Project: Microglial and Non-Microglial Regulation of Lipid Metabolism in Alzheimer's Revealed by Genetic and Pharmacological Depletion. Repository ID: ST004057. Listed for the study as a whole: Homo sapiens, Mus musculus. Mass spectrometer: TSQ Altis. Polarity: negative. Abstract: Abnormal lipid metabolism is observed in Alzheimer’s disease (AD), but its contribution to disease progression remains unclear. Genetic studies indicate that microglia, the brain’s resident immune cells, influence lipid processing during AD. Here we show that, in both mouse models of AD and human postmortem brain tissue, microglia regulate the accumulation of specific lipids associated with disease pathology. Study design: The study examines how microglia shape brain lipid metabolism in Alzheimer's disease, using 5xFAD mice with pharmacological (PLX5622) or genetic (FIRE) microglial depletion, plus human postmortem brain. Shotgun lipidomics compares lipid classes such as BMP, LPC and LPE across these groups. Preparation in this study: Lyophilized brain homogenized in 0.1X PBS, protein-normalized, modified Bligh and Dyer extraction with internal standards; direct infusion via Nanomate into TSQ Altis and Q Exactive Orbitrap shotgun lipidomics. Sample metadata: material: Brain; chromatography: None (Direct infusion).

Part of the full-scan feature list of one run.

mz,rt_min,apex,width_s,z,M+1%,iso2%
858.0,0.45,6.7e4,6,-,-,-
896.9,0.45,6.6e4,5,-,-,-
655.3,0.45,5.9e4,8,-,-,-
919.0,0.45,5.4e4,25,-,-,-
940.5,0.45,5.0e4,27,-,-,-
888.6,0.47,1.2e5,24,-,-,-
802.2,0.47,8.6e4,13,-,-,-
755.6,0.47,8.6e4,14,-,-,-
933.7,0.47,7.8e4,11,-,-,-
646.4,0.47,6.2e4,9,-,-,-
799.3,0.48,1.0e5,8,-,-,-
680.8,0.48,9.4e4,6,-,-,-
617.9,0.48,8.4e4,10,-,-,-
735.7,0.48,8.3e4,3,-,-,-
699.9,0.48,8.0e4,5,-,-,-
900.6,0.48,6.9e4,10,-,-,-
909.9,0.48,5.6e4,24,-,-,-
893.8,0.48,5.3e4,9,-,-,-
822.3,0.49,1.3e5,9,-,-,-
693.1,0.49,1.2e5,10,-,-,-
638.6,0.49,8.5e4,12,-,-,-
662.5,0.49,7.2e4,14,-,-,-
629.7,0.49,6.9e4,3,-,-,-
676.2,0.49,6.5e4,4,-,-,-
970.5,0.49,6.3e4,5,-,-,-
644.4,0.49,6.1e4,7,-,-,-
647.8,0.49,6.0e4,16,-,-,-
983.4,0.49,6.0e4,13,-,-,-
929.5,0.49,4.5e4,6,-,-,-
606.3,0.49,3.7e4,6,-,-,-
883.6,0.51,1.0e5,16,-,-,-
643.0,0.51,9.7e4,4,-,-,-
784.0,0.51,8.8e4,17,-,-,-
896.5,0.51,8.5e4,34,-,-,-
823.8,0.51,8.3e4,10,-,-,-
613.0,0.51,8.1e4,15,-,-,-
800.8,0.51,7.9e4,7,-,-,-
892.5,0.51,7.7e4,9,-,-,-
608.5,0.51,7.5e4,21,-,-,-
954.7,0.51,7.4e4,11,-,-,-
649.5,0.51,7.3e4,6,-,-,-
913.4,0.51,6.4e4,6,-,-,-
972.3,0.51,6.4e4,14,1,66,-
945.7,0.51,5.8e4,14,-,-,-
698.5,0.51,5.7e4,7,-,-,-
953.1,0.51,5.4e4,8,-,-,-
996.4,0.51,4.8e4,3,1,84,-
721.5,0.52,8.9e4,13,-,-,-
734.3,0.52,8.1e4,10,-,-,-
667.7,0.52,7.7e4,23,-,-,-
607.9,0.52,7.5e4,17,-,-,-
651.6,0.52,7.3e4,8,-,-,-
918.6,0.52,7.2e4,9,-,-,-
631.5,0.52,6.8e4,27,-,-,-
985.2,0.52,5.7e4,20,-,-,-
951.6,0.52,5.6e4,8,-,-,-
997.9,0.52,3.2e4,6,-,-,-
738.0,0.53,9.9e4,11,-,-,-
845.9,0.53,6.8e4,6,-,-,-
612.1,0.53,6.5e4,14,-,-,-
915.1,0.53,5.4e4,10,-,-,-
936.3,0.53,5.4e4,10,-,-,-
931.3,0.53,5.3e4,16,-,-,-
905.0,0.53,4.9e4,19,-,-,-
852.8,0.55,9.6e4,26,-,-,-
874.0,0.55,9.5e4,10,-,-,-
704.4,0.55,9.4e4,6,-,-,-
673.3,0.55,8.9e4,31,-,-,-
805.5,0.55,8.3e4,16,-,-,-
859.0,0.55,7.9e4,6,-,-,-
731.9,0.55,7.7e4,6,-,-,-
630.5,0.55,7.5e4,22,-,-,-
946.4,0.55,7.1e4,4,1,74,-
977.1,0.55,6.5e4,8,-,-,-
898.0,0.55,6.0e4,27,-,-,-
615.5,0.55,5.3e4,7,-,-,-
698.9,0.56,1.1e5,34,-,-,-
889.0,0.56,8.8e4,6,-,-,-
669.3,0.56,7.1e4,9,-,-,-
657.9,0.56,7.1e4,11,-,-,-
899.9,0.56,6.2e4,6,-,-,-
965.4,0.56,5.9e4,26,-,-,-
759.0,0.57,1.0e5,6,-,-,-
882.7,0.57,8.9e4,5,-,-,-
785.9,0.57,7.4e4,10,-,-,-
668.5,0.57,7.0e4,15,-,-,-
853.3,0.57,7.0e4,15,-,-,-
937.5,0.57,6.6e4,5,-,-,-
672.0,0.57,6.4e4,23,-,-,-
890.9,0.57,6.2e4,10,-,-,-
873.6,0.57,6.1e4,18,-,-,-
983.0,0.57,6.1e4,7,-,-,-
920.1,0.57,5.0e4,10,-,-,-
973.1,0.57,4.3e4,7,-,-,-
961.4,0.57,4.0e4,6,-,-,-
755.4,0.59,1.1e5,15,-,-,-
848.2,0.59,9.0e4,8,-,-,-
855.9,0.59,9.0e4,14,-,-,-
967.4,0.59,7.9e4,26,-,-,-
655.7,0.59,6.7e4,34,-,-,-
